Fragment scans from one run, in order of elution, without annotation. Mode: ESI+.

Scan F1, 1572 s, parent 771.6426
**main peaks, > 10 %** 433.2809 / 659.5756 / 711.5485 / 736.5865 / 753.7219 / 754.5834
**other peaks, ≤ 10 %** 184.1054 / 227.1972 / 297.1533 / 313.1862 / 434.4214 / 459.3063 / 565.7197 / 579.5329 / 604.0896 / 621.6254 / 630.6916 / 639.5264 / 645.6902 / 660.5174 / 679.6992 / 697.4641 / 727.6597 / 728.6815 / 729.4820 / 735.5337 / 740.7003 / 760.5087

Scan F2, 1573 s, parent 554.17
**main peaks, > 10 %** 536.8209 / 537.4882 / 545.9506
**other peaks, ≤ 10 %** 311.3283 / 491.4907 / 518.3695 / 519.4117

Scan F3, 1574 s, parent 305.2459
**main peaks, > 10 %** 135.0801 / 151.0750 / 165.0906 / 175.1113 / 305.2465
**other peaks, ≤ 10 %** 95.0850 / 97.1007 / 107.0487 / 109.1008 / 111.1165 / 123.1165 / 133.0645 / 139.1476 / 147.0800 / 149.0598 / 149.0957 / 161.0959 / 163.1114 / 165.1631 / 177.1268 / 179.1060 / 189.1270 / 203.1425 / 217.1578 / 221.1526 / 231.1734 / 287.2364 / 287.2727

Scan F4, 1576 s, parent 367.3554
**main peaks, > 10 %** 95.0850 / 97.1007 / 109.1008 / 111.1164 / 121.1006 / 123.1165 / 125.1321 / 135.1164 / 137.1322 / 149.1325 / 151.1477 / 163.1477 / 165.1633 / 205.1945
**other peaks, ≤ 10 %** 99.0798 / 107.0847 / 113.0956 / 127.1115 / 139.1113 / 141.1272 / 177.1633 / 179.1793 / 191.1789 / 193.1936 / 207.2105 / 255.1400 / 311.1994 / 349.3103

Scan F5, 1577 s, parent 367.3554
**main peaks, > 10 %** 95.0866 / 109.0760 / 123.1136 / 125.1179 / 137.1383 / 151.1329 / 165.1321 / 179.1458 / 193.2064 / 207.2613 / 311.3376 / 331.3442 / 340.3970 / 349.2947
**other peaks, ≤ 10 %** 97.1229 / 163.2093 / 191.2372 / 205.2478 / 221.2438 / 223.1853 / 225.2456 / 293.2371 / 307.2924 / 309.2871 / 323.3073 / 325.3882 / 326.3561 / 350.3461

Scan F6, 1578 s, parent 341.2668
**main peaks, > 10 %** 117.0083 / 229.1348 / 267.3100 / 281.3521 / 285.3018 / 296.3312 / 299.2449 / 313.3084 / 323.3306
**other peaks, ≤ 10 %** 111.1477 / 135.1471 / 189.0732 / 211.2163 / 215.2456 / 219.2250 / 225.2626 / 229.8490 / 241.2242 / 243.2104 / 249.3156 / 255.2654 / 271.2437 / 271.8531 / 282.2982 / 283.3263 / 284.3486 / 297.2090 / 305.3625

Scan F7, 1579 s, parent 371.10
**main peaks, > 10 %** 217.1133 / 309.3112 / 315.1273 / 325.3508 / 352.3684 / 353.3032 / 354.8565
**other peaks, ≤ 10 %** 147.1286 / 175.1259 / 191.1078 / 203.2164 / 231.2517 / 243.2408 / 245.0930 / 259.2143 / 265.2870 / 283.2888 / 287.2537 / 297.2764 / 310.3373 / 311.2795 / 313.2054 / 324.3187 / 326.3002 / 329.3254 / 335.3711 / 342.4238 / 343.3325

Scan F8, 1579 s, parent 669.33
**main peaks, > 10 %** 369.1813 / 557.2047 / 613.2665 / 669.3285
**other peaks, ≤ 10 %** 181.0248 / 245.0919 / 301.1556 / 313.1191

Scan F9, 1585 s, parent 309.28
**main peaks, > 10 %** 165.1963 / 225.2221 / 263.3152 / 273.2996 / 291.3173
**other peaks, ≤ 10 %** 83.1191 / 109.0893 / 111.1388 / 123.0945 / 125.1665 / 137.1332 / 141.1038 / 151.1557 / 155.1566 / 163.1710 / 169.1342 / 179.1647 / 181.2086 / 183.1550 / 189.1723 / 193.2153 / 197.1890 / 207.2048 / 211.1959 / 221.2253 / 239.1926 / 251.2886 / 253.2485

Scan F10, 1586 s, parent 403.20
**main peaks, > 10 %** 217.1291 / 347.1590 / 385.3278
**other peaks, ≤ 10 %** 109.1089 / 151.1347 / 189.2263 / 191.2029 / 263.2924 / 277.2718 / 281.2821 / 291.2347 / 329.0058 / 345.3188 / 346.3413 / 348.0659 / 357.3164 / 361.3870 / 367.4266 / 375.3992 / 386.2683

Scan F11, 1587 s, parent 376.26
**main peaks, > 10 %** 236.2293 / 250.2325 / 293.2667 / 358.3483 / 359.2538
**other peaks, ≤ 10 %** 110.0972 / 149.1402 / 168.2203 / 208.1967 / 222.2128 / 249.2936 / 264.2095 / 292.2226 / 294.2410 / 302.2247 / 306.3329 / 320.1830 / 341.2913 / 357.4009

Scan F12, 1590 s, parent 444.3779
**main peaks, > 10 %** 300.3760 / 345.2413 / 388.4434 / 389.2522 / 399.3904 / 426.3772 / 427.2808
**other peaks, ≤ 10 %** 109.1230 / 223.0441 / 224.2183 / 237.1982 / 257.2730 / 289.2472 / 295.1136 / 307.3732 / 308.1303 / 314.2049 / 318.2347 / 342.3767 / 360.2708 / 381.3934 / 384.3558 / 385.2943 / 386.4741 / 409.3984 / 412.2047 / 415.4967 / 436.4069

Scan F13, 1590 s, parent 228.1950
**main peaks, > 10 %** 95.0850 / 97.1007 / 109.1008 / 119.0852 / 133.1009 / 137.0958 / 147.1165 / 151.1477 / 175.1476 / 193.1582 / 210.1848 / 211.1688 / 228.1951
**other peaks, ≤ 10 %** 93.0692 / 97.0644 / 107.0851 / 111.0801 / 111.1165 / 115.0747 / 121.1006 / 123.0800 / 123.1164 / 125.0955 / 129.0907 / 135.1164 / 149.1320 / 151.1110 / 165.1634

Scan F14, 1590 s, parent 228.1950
**main peaks, > 10 %** 175.1707 / 193.1506 / 210.2206 / 211.1773
**other peaks, ≤ 10 %** 95.1081 / 97.1063 / 129.0711

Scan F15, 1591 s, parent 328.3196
**main peaks, > 10 %** 267.2677 / 268.2990 / 310.3097 / 311.2935 / 328.3209
**other peaks, ≤ 10 %** 95.0850 / 97.1008 / 109.1007 / 111.1169 / 123.1166 / 137.1328 / 156.1740 / 212.2375 / 282.3138 / 286.3091 / 298.3078 / 300.3244

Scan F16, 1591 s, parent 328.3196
**main peaks, > 10 %** 310.3587 / 311.3286
**other peaks, ≤ 10 %** 254.2428 / 268.2960 / 293.2740 / 300.3464

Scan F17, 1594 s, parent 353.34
**main peaks, > 10 %** 95.0850 / 97.1007 / 107.0852 / 109.1008 / 111.1165 / 121.1007 / 123.1166 / 125.1322 / 127.1116 / 135.1166 / 137.1322 / 149.1322 / 151.1479 / 163.1479 / 165.1635 / 167.1426 / 169.1585 / 177.1636 / 191.1790 / 193.1947 / 207.2107 / 211.2052 / 225.2214 / 233.2263 / 267.2675 / 335.2951 / 335.3299 / 353.3372

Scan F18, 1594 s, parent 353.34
**main peaks, > 10 %** 109.1056 / 123.0960 / 137.1518 / 165.1712 / 191.1897 / 309.3318 / 317.3439 / 335.3106
**other peaks, ≤ 10 %** 111.0707 / 127.1615 / 139.1723 / 149.1227 / 167.1872 / 169.1724 / 177.2183 / 193.1469 / 207.2648 / 211.2090 / 219.2045 / 225.2489 / 227.2522 / 233.2033 / 237.2035 / 251.1867 / 279.2269 / 293.2658 / 297.2919 / 336.3568

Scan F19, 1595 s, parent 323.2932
**main peaks, > 10 %** 95.0851 / 97.1007 / 109.0645 / 109.1009 / 111.1164 / 113.0593 / 123.0802 / 123.1165 / 127.0750 / 137.0959 / 137.1322 / 141.0907 / 151.1114 / 151.1478 / 155.1064 / 165.1271 / 165.1635 / 169.1219 / 179.1427 / 179.1791 / 183.1376 / 193.1585 / 193.1947 / 197.1531 / 221.1897 / 277.2883 / 305.2834 / 323.2930

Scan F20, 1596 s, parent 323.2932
**main peaks, > 10 %** 137.1268 / 151.1386 / 169.1552 / 179.1810 / 183.1532 / 197.1754 / 211.1873 / 225.2004 / 239.2096 / 249.2781 / 253.2111 / 267.2394 / 277.2991 / 287.2942 / 305.3282
**other peaks, ≤ 10 %** 97.1299 / 109.1350 / 111.0966 / 113.1130 / 125.1390 / 127.1611 / 141.0987 / 155.1107 / 165.1498 / 193.1837 / 207.1807 / 221.2191 / 235.2620

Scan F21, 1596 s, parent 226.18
**main peaks, > 10 %** 163.1477 / 173.1320 / 180.1744 / 191.1426 / 208.1691 / 209.1531 / 226.1798
**other peaks, ≤ 10 %** 91.0538 / 93.0694 / 95.0850 / 97.0645 / 97.1007 / 107.0851 / 109.1005 / 111.0801 / 114.0910 / 117.0692 / 121.1009 / 125.0958 / 128.1069 / 131.0852 / 135.1167 / 142.1226 / 145.1010 / 147.1166 / 149.1321 / 181.1582 / 198.1848

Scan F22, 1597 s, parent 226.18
**main peaks, > 10 %** 173.1459 / 191.1904 / 208.2099 / 209.1808
**other peaks, ≤ 10 %** 163.2034 / 198.2016

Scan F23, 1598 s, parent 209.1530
**main peaks, > 10 %** 149.0815 / 163.1733 / 167.0565 / 173.1554 / 191.1408
**other peaks, ≤ 10 %** 111.1119 / 123.1020 / 125.1584 / 127.0602 / 131.0835 / 139.1364 / 147.1085 / 166.1301 / 174.2007 / 192.1165

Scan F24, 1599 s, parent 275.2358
**main peaks, > 10 %** 111.0800 / 123.0800 / 275.2362
**other peaks, ≤ 10 %** 95.0850 / 107.0853 / 109.1007 / 121.1008 / 123.1159 / 135.1165 / 137.0957 / 149.1321 / 163.1477 / 165.1270 / 175.1478 / 177.1633 / 191.1787 / 201.1633 / 203.1790 / 257.2257

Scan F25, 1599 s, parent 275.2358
**main peaks, > 10 %** 111.0932 / 123.1084 / 149.1411 / 177.1795 / 191.1668 / 219.1604 / 257.2245
**other peaks, ≤ 10 %** 109.1065 / 135.0998 / 137.0866 / 163.1083 / 165.1617 / 175.1974 / 187.1757 / 201.1633 / 203.1812 / 205.2491 / 215.1992 / 217.1394 / 229.2514 / 247.2820 / 257.8735

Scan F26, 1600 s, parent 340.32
**main peaks, > 10 %** 298.3208 / 309.3632 / 312.3712 / 322.2995 / 323.3863
**other peaks, ≤ 10 %** 177.2133 / 193.2494 / 199.9196 / 211.2200 / 226.0737 / 227.2178 / 228.1924 / 235.2763 / 248.8058 / 252.2811 / 257.2629 / 265.2925 / 270.3380 / 273.2627 / 282.3279 / 283.3288 / 291.2835 / 296.2047 / 304.3702 / 325.0728

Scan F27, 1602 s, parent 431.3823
**main peaks, > 10 %** 163.1514 / 173.1331 / 209.1224 / 226.1417 / 228.2032 / 244.1224 / 312.3261 / 413.3073
**other peaks, ≤ 10 %** 95.0918 / 109.1450 / 131.1323 / 149.1676 / 175.2223 / 181.1501 / 191.1405 / 193.2101 / 198.1747 / 211.1081 / 227.1975 / 245.2066 / 272.0942 / 311.2899 / 340.3714 / 373.3676 / 375.3006 / 385.4132 / 386.2858 / 414.1488

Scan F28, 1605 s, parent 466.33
**main peaks, > 10 %** 312.3369 / 448.3170 / 449.3315
**other peaks, ≤ 10 %** 423.3283 / 457.7674

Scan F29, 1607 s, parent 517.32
**main peaks, > 10 %** 105.8650 / 117.1037 / 123.0802 / 123.1167 / 131.0803 / 131.0855 / 137.0966 / 143.0307 / 149.0590 / 242.2679 / 285.9799 / 324.1275 / 324.9648 / 350.1965 / 359.1277 / 418.8054 / 442.4050 / 465.4669 / 487.3043 / 499.4615 / 508.0840

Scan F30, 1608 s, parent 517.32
**main peaks, > 10 %** 459.4417 / 461.3127 / 471.4649 / 499.4677 / 500.4161
**other peaks, ≤ 10 %** 123.1642 / 149.1787 / 210.1851 / 211.2172 / 251.3135 / 265.2156 / 281.2524 / 317.2085 / 377.3686 / 391.3689 / 405.4098 / 415.4146 / 429.3996 / 433.4280 / 443.3960 / 447.4081 / 457.4453 / 472.4472 / 475.5341 / 480.6874 / 485.5101 / 487.3817 / 489.5058

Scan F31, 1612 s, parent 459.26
**main peaks, > 10 %** 347.1396 / 403.2022 / 459.2643
**other peaks, ≤ 10 %** 309.2780

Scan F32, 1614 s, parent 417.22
**main peaks, > 10 %** 263.0460 / 305.0929 / 319.1084 / 361.1559 / 417.2177
**other peaks, ≤ 10 %** 109.1009 / 123.1164 / 251.0463 / 305.1282 / 307.1086 / 363.1710 / 375.1706

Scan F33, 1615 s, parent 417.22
**main peaks, > 10 %** 361.1706 / 399.3396
**other peaks, ≤ 10 %** 305.0785 / 319.1168 / 363.1573 / 375.2150

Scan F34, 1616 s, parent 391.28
**main peaks, > 10 %** 113.0926 / 149.0319 / 167.0464 / 279.0933 / 333.3546 / 335.1564 / 355.4090 / 373.3097
**other peaks, ≤ 10 %** 95.0813 / 109.1485 / 111.0644 / 125.1044 / 137.1390 / 151.1622 / 163.1411 / 165.1653 / 191.1347 / 205.1284 / 261.0918 / 281.3376 / 293.2876 / 299.3601 / 307.2826 / 317.3185 / 321.3788 / 345.3401 / 349.3374 / 374.3232

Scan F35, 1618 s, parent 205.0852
**main peaks, > 10 %** 135.1410 / 149.0793
**other peaks, ≤ 10 %** 109.1161 / 121.1284 / 188.0874

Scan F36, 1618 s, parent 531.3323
**main peaks, > 10 %** 140.1067 / 265.1762 / 404.2741 / 419.2991 / 473.3934 / 475.2592
**other peaks, ≤ 10 %** 93.0768 / 95.0849 / 109.1005 / 121.1019 / 123.1161 / 151.1490 / 202.9585 / 250.1759 / 309.1611 / 377.3014 / 419.1954 / 423.5069 / 441.2518

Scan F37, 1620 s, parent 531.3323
**main peaks, > 10 %** 419.3521 / 473.4363 / 475.2716 / 513.5023
**other peaks, ≤ 10 %** 250.2543 / 265.1263 / 289.2699 / 297.2392 / 367.4431 / 401.2159 / 404.3941 / 441.3058 / 455.5181 / 471.4533 / 485.4389 / 486.3911 / 487.4641 / 495.5548 / 514.5063

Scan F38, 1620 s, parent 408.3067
**main peaks, > 10 %** 136.1038 / 220.2418 / 221.1897 / 222.1941 / 249.1783 / 250.1864 / 266.1818 / 294.2852 / 362.3189 / 363.3513 / 372.4326 / 389.3694 / 390.4030 / 391.4401 / 406.3430
**other peaks, ≤ 10 %** 123.0634 / 149.1458 / 191.2358 / 192.1834 / 203.2160 / 217.2536 / 267.1740 / 273.3087 / 278.2318 / 296.2652 / 348.3518 / 351.3082 / 352.2850

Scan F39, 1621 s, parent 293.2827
**main peaks, > 10 %** 95.0850 / 97.0644 / 97.1007 / 107.0851 / 109.1008 / 111.1166 / 121.1008 / 123.1165 / 125.0957 / 135.1166 / 137.1322 / 139.1114 / 149.1321 / 151.1478 / 167.1427 / 191.1791 / 275.2728 / 293.2827
**other peaks, ≤ 10 %** 111.0801 / 153.1269 / 163.1475 / 165.1634 / 177.1632 / 181.1583 / 205.1944 / 209.1894 / 223.2044 / 237.2201

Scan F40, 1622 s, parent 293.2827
**main peaks, > 10 %** 109.0694 / 123.1032 / 149.1514 / 167.1369 / 191.1557 / 275.2550
**other peaks, ≤ 10 %** 71.0419 / 81.0478 / 83.0656 / 85.0895 / 95.0922 / 97.0855 / 107.1152 / 111.1042 / 125.0546 / 135.1093 / 137.1600 / 153.0911 / 177.1540 / 179.2078 / 193.2315 / 205.2295 / 209.2368 / 219.1579 / 233.2549 / 235.2409 / 237.2577 / 249.2899

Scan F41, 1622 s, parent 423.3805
**main peaks, > 10 %** 95.0850 / 97.1007 / 109.1008 / 111.0801 / 111.1164 / 121.1008 / 123.1164 / 135.0802 / 137.1324 / 140.1432 / 149.0594 / 149.1321 / 151.1478 / 163.1478 / 191.1788 / 387.3611 / 405.3713
**other peaks, ≤ 10 %** 135.1166 / 137.0957 / 139.1113 / 155.1062 / 163.1111 / 165.1634 / 177.1634 / 205.1938 / 350.3413 / 377.3761 / 406.4023

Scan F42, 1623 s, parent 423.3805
**main peaks, > 10 %** 387.3698 / 405.3935
**other peaks, ≤ 10 %** 123.1065 / 151.1462 / 193.2359 / 281.2926 / 301.2294 / 311.1399 / 359.3582 / 367.1684 / 406.3771

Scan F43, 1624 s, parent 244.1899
**main peaks, > 10 %** 97.1007 / 107.0851 / 121.1008 / 163.1477 / 181.1582 / 198.1848 / 227.1636
**other peaks, ≤ 10 %** 93.0694 / 95.0850 / 97.0644 / 99.0798 / 109.1008 / 111.0800 / 111.1165 / 123.1165 / 125.0958 / 135.1168 / 139.1110 / 199.1693 / 209.1529 / 244.1905

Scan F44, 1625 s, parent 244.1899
**main peaks, > 10 %** 181.1840 / 198.2338 / 227.1691
**other peaks, ≤ 10 %** 163.1567 / 209.1647 / 216.2066

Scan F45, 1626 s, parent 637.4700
**main peaks, > 10 %** 581.2950 / 582.2701 / 629.0620
**other peaks, ≤ 10 %** 353.1993 / 502.8361 / 525.1729 / 620.4590

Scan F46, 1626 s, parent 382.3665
**main peaks, > 10 %** 340.3566 / 354.3723 / 382.3671
**other peaks, ≤ 10 %** 364.3284

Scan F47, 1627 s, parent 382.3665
**main peaks, > 10 %** 340.3382 / 354.3676 / 364.3040
**other peaks, ≤ 10 %** 323.3668 / 326.3250 / 336.3526 / 337.3265 / 355.4204 / 365.3216

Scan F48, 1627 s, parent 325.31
**main peaks, > 10 %** 95.0850 / 109.1008 / 123.1165 / 307.2988 / 325.3078
**other peaks, ≤ 10 %** 97.1007 / 99.0798 / 107.0851 / 111.0800 / 111.1164 / 121.1006 / 125.0958 / 125.1320 / 129.0907 / 135.1166 / 137.1322 / 139.1113 / 149.1321 / 151.1477 / 157.1215 / 163.1477 / 165.1635 / 167.1423 / 177.1633 / 181.1585 / 191.1786 / 249.2572 / 289.2879

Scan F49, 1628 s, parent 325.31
**main peaks, > 10 %** 123.0986 / 137.1044 / 283.2779 / 289.3123 / 307.2728
**other peaks, ≤ 10 %** 83.1137 / 97.0992 / 109.0901 / 111.1155 / 125.0994 / 135.1048 / 139.1603 / 149.1770 / 151.1555 / 163.1393 / 165.1485 / 177.2158 / 179.1920 / 181.1998 / 191.1802 / 205.2434 / 241.3059 / 249.3047 / 251.2283 / 269.2398 / 279.3177 / 280.2231 / 308.3506

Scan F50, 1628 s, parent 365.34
**main peaks, > 10 %** 95.0850 / 97.1006 / 109.1007 / 111.1164 / 121.1007 / 123.1164 / 135.1165 / 137.1320 / 149.1320 / 151.1477 / 163.1478 / 165.1635 / 191.1789 / 245.1019 / 307.2986 / 323.3301 / 347.3291
**other peaks, ≤ 10 %** 99.0798 / 107.0852 / 111.0800 / 127.1116 / 137.0961 / 139.1113 / 177.1632 / 205.1948 / 229.1062 / 309.1837 / 320.2925

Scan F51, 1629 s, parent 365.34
**main peaks, > 10 %** 109.0916 / 123.1081 / 151.1312 / 165.1668 / 297.1327 / 307.3220 / 309.2756 / 329.3613 / 347.3581
**other peaks, ≤ 10 %** 111.1395 / 163.1782 / 177.1493 / 179.2102 / 191.1961 / 193.1972 / 205.1726 / 207.1589 / 221.2731 / 239.2756 / 253.2125 / 267.3146 / 281.3161 / 291.3334 / 305.3749 / 313.3054 / 319.3341 / 323.3982 / 348.4128

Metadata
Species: Homo sapiens
Mass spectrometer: LTQ Orbitrap Velos
Preparation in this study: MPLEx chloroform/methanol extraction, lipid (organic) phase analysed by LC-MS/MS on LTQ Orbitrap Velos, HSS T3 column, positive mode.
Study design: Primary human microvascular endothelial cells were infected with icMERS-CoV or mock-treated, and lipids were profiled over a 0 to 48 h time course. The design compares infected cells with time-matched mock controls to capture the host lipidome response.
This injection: time: 36 h; treatment: mock infection; method: lipidomics, positive mode, HSS T3 column, LTQ Orbitrap Velos; material: primary human microvascular endothelial cells; extract: MPLEx chloroform phase (lipids)
Data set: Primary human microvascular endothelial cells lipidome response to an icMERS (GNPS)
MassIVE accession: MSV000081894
